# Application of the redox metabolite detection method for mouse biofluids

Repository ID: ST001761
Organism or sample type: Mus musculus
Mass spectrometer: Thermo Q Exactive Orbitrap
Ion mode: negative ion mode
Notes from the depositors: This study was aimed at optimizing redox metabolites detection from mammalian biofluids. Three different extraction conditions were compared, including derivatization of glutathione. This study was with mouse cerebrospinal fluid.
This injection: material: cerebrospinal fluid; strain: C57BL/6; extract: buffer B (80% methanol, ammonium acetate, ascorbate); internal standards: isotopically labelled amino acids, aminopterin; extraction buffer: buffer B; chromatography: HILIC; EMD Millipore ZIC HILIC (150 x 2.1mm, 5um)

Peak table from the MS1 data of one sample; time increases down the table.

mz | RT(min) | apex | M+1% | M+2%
459.327 | 15.16 | 2.0e4 | - | -
158.976 | 15.19 | 2.7e4 | - | -
131.071 | 15.19 | 2.0e4 | - | -
169.124 | 15.21 | 3.2e4 | - | -
310.902 | 15.21 | 2.3e4 | - | -
251.165 | 15.21 | 1.9e4 | - | -
145.087 | 15.24 | 2.1e4 | - | -
172.917 | 15.24 | 2.1e4 | - | -
416.947 | 15.26 | 4.1e4 | - | -
350.870 | 15.26 | 2.4e4 | - | -
241.035 | 15.26 | 2.2e4 | - | -
134.047 | 15.29 | 3.4e4 | - | -
166.023 | 15.29 | 1.9e4 | - | -
134.961 | 15.29 | 1.8e4 | - | -
241.145 | 15.31 | 2.6e4 | - | -
112.040 | 15.31 | 2.0e4 | - | -
151.077 | 15.31 | 1.9e4 | - | -
322.862 | 15.34 | 1.9e4 | - | -
362.855 | 15.37 | 2.3e4 | - | -
93.018 | 15.42 | 2.3e4 | - | -
134.047 | 15.44 | 3.2e4 | - | -
234.933 | 15.44 | 2.2e4 | - | -
306.986 | 15.47 | 8.7e4 | - | -
257.981 | 15.47 | 5.7e4 | - | -
416.947 | 15.47 | 3.9e4 | - | -
235.954 | 15.47 | 2.2e4 | - | -
201.113 | 15.49 | 2.0e4 | - | -
144.976 | 15.52 | 2.2e4 | - | -
197.958 | 15.52 | 2.2e4 | - | -
211.134 | 15.52 | 2.0e4 | - | -
135.945 | 15.52 | 1.9e4 | - | -
101.061 | 15.57 | 1.4e5 | - | -
157.051 | 15.57 | 2.0e4 | - | -
154.087 | 15.59 | 2.3e4 | - | -
286.923 | 15.59 | 2.2e4 | - | -
169.098 | 15.59 | 2.0e4 | - | -
138.942 | 15.59 | 1.9e4 | - | -
247.912 | 15.59 | 1.9e4 | - | -
143.035 | 15.64 | 2.0e4 | - | -
112.999 | 15.64 | 1.9e4 | - | -
199.098 | 15.67 | 2.7e4 | - | -
114.020 | 15.67 | 2.4e4 | - | -
167.038 | 15.67 | 1.9e4 | - | -
116.080 | 15.69 | 2.7e4 | - | -
93.019 | 15.72 | 3.4e4 | - | -
158.976 | 15.72 | 2.4e4 | - | -
166.066 | 15.72 | 1.9e4 | - | -
96.978 | 15.74 | 6.2e4 | - | -
277.145 | 15.74 | 2.2e4 | - | -
176.942 | 15.74 | 1.9e4 | - | -
125.024 | 15.77 | 1.9e4 | - | -
221.182 | 15.79 | 2.7e4 | - | -
96.009 | 15.79 | 2.4e4 | - | -
123.057 | 15.79 | 2.3e4 | - | -
296.883 | 15.82 | 2.6e4 | - | -
183.103 | 15.82 | 2.4e4 | - | -
134.047 | 15.82 | 2.4e4 | - | -
153.092 | 15.82 | 2.3e4 | - | -
221.155 | 15.82 | 2.2e4 | - | -
96.985 | 15.82 | 2.1e4 | - | -
251.947 | 15.82 | 2.0e4 | - | -
151.077 | 15.82 | 2.0e4 | - | -
94.030 | 15.82 | 1.9e4 | - | -
86.025 | 15.84 | 2.2e4 | - | -
105.056 | 15.84 | 2.0e4 | - | -
309.174 | 15.87 | 1.9e4 | - | -
96.978 | 15.89 | 6.6e4 | - | -
208.935 | 15.89 | 1.9e4 | - | -
221.182 | 15.92 | 2.1e4 | - | -
169.099 | 15.94 | 2.4e4 | - | -
154.088 | 15.94 | 2.3e4 | - | -
310.878 | 15.97 | 3.4e4 | - | -
93.019 | 15.97 | 3.1e4 | - | -
165.997 | 15.97 | 2.1e4 | - | -
130.051 | 15.97 | 1.9e4 | - | -
200.958 | 15.97 | 1.9e4 | - | -
257.982 | 15.99 | 1.4e5 | - | -
426.938 | 15.99 | 1.2e5 | - | -
416.948 | 15.99 | 7.6e4 | - | -
152.989 | 15.99 | 4.1e4 | - | -
259.985 | 15.99 | 3.5e4 | - | -
260.992 | 15.99 | 2.4e4 | - | -
176.942 | 15.99 | 2.3e4 | - | -
123.045 | 15.99 | 1.9e4 | - | -
144.976 | 16.02 | 2.6e4 | - | -
176.028 | 16.02 | 2.4e4 | - | -
234.933 | 16.04 | 1.9e4 | - | -
93.019 | 16.07 | 2.8e4 | - | -
194.083 | 16.07 | 2.2e4 | - | -
166.015 | 16.07 | 2.0e4 | - | -
434.844 | 16.07 | 2.0e4 | - | -
116.080 | 16.09 | 2.7e4 | - | -
122.033 | 16.09 | 2.7e4 | - | -
306.898 | 16.09 | 2.3e4 | - | -
197.155 | 16.09 | 2.0e4 | - | -
112.999 | 16.09 | 2.0e4 | - | -
90.028 | 16.09 | 1.9e4 | - | -
288.887 | 16.12 | 2.1e4 | - | -
169.087 | 16.17 | 3.0e4 | - | -
283.962 | 16.17 | 2.2e4 | - | -
